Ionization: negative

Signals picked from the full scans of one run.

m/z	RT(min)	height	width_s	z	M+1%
634.865	0.71	7.7e1	4	-	-
288.934	0.72	6.2e2	5	1	22
500.915	0.72	5.0e2	3	-	-
516.894	0.72	4.1e2	3	1	52
402.914	0.72	4.1e2	4	-	-
502.916	0.72	3.9e2	4	-	-
174.954	0.72	3.3e2	5	-	-
386.937	0.72	3.2e2	3	-	-
501.917	0.72	3.0e2	3	-	-
388.936	0.72	1.9e2	3	-	-
632.872	0.72	1.8e2	3	-	-
614.896	0.72	1.5e2	3	-	-
631.874	0.72	1.4e2	3	-	-
387.937	0.72	1.4e2	3	-	-
615.895	0.72	1.4e2	3	-	-
746.854	0.72	1.3e2	3	-	-
760.832	0.72	1.3e2	3	1	67
745.853	0.72	1.2e2	3	-	-
730.877	0.72	1.2e2	2	-	-
633.867	0.72	1.1e2	3	-	-
876.814	0.72	8.8e1	3	-	-
728.879	0.72	8.8e1	3	-	-
116.985	0.72	8.1e1	5	-	-
874.813	0.72	6.9e1	2	-	-
763.810	0.72	6.5e1	3	-	-
114.986	0.73	3.2e2	6	-	-
630.873	0.73	2.1e2	3	-	-
532.872	0.73	1.8e2	4	1	44
616.894	0.73	1.7e2	3	-	-
404.912	0.73	1.7e2	3	-	-
418.891	0.73	1.5e2	4	-	-
646.851	0.73	1.4e2	3	1	53
304.912	0.73	1.4e2	5	-	-
504.911	0.73	1.0e2	3	-	-
860.834	0.73	9.7e1	2	-	-
747.843	0.73	8.8e1	4	-	-
729.875	0.73	7.9e1	3	-	-
426.906	0.73	6.1e1	3	-	-
115.988	0.74	6.6e1	5	-	-
272.954	0.75	1.0e3	4	-	-
274.957	0.75	4.0e2	5	-	-
273.960	0.75	3.9e2	5	-	-
276.954	0.75	6.3e1	4	-	-
158.975	0.76	9.7e2	6	1	21
242.937	0.77	8.7e2	2	1	20
326.900	0.77	7.5e2	2	-	-
410.861	0.77	5.7e2	2	1	22
328.900	0.77	2.2e2	2	-	-
145.930	0.77	9.1e1	2	-	-
548.762	0.78	7.6e2	3	-	-
464.802	0.78	7.5e2	3	-	-
632.724	0.78	6.7e2	3	-	-
716.683	0.78	5.7e2	3	-	-
800.644	0.78	5.3e2	2	-	-
802.646	0.78	4.1e2	2	-	-
718.683	0.78	3.9e2	2	-	-
884.608	0.78	3.9e2	3	-	-
634.721	0.78	3.8e2	2	-	-
550.761	0.78	3.8e2	3	-	-
466.801	0.78	3.4e2	3	-	-
968.569	0.78	2.9e2	3	-	-
1136.497	0.78	2.2e2	3	-	-
448.831	0.78	1.1e2	2	-	-
616.748	0.78	1.1e2	3	-	-
380.840	0.79	9.3e2	3	-	-
212.919	0.79	4.8e2	3	-	-
382.841	0.79	3.1e2	3	-	-
298.880	0.79	3.0e2	3	-	-
112.985	0.79	2.0e2	3	-	-
364.869	0.79	1.4e2	2	-	-
552.757	0.79	8.6e1	3	-	-
214.919	0.79	6.7e1	3	-	-
297.885	0.79	6.6e1	2	-	-
722.642	0.79	5.7e2	2	-	-
638.681	0.79	5.4e2	2	-	-
130.958	0.79	2.7e2	4	-	-
556.718	0.79	2.4e2	2	-	-
129.963	0.79	1.0e2	3	-	-
874.587	0.79	9.2e1	2	-	-
128.956	0.80	2.9e3	4	-	-
728.607	0.80	3.8e2	2	-	-
644.645	0.80	3.5e2	2	-	-
388.800	0.80	2.2e2	2	-	-
304.841	0.80	1.8e2	2	-	-
678.646	0.80	1.5e2	3	-	-
131.083	0.81	1.3e2	6	-	-
708.666	0.81	6.2e1	2	-	-
118.930	0.82	6.5e2	2	-	-
187.995	0.82	5.4e2	2	-	-
104.033	0.83	7.9e2	2	-	-
173.102	0.83	6.3e2	3	-	-
131.044	0.83	3.8e2	2	-	-
154.061	0.83	8.2e1	3	-	-
145.058	0.84	1.1e3	2	-	-
127.049	0.84	1.8e2	2	-	-
333.059	0.84	1.5e2	5	-	-
162.936	0.85	2.8e3	2	-	-
164.937	0.85	2.6e2	2	-	-
146.964	0.85	1.6e2	3	-	-
208.058	0.85	1.6e2	2	-	-
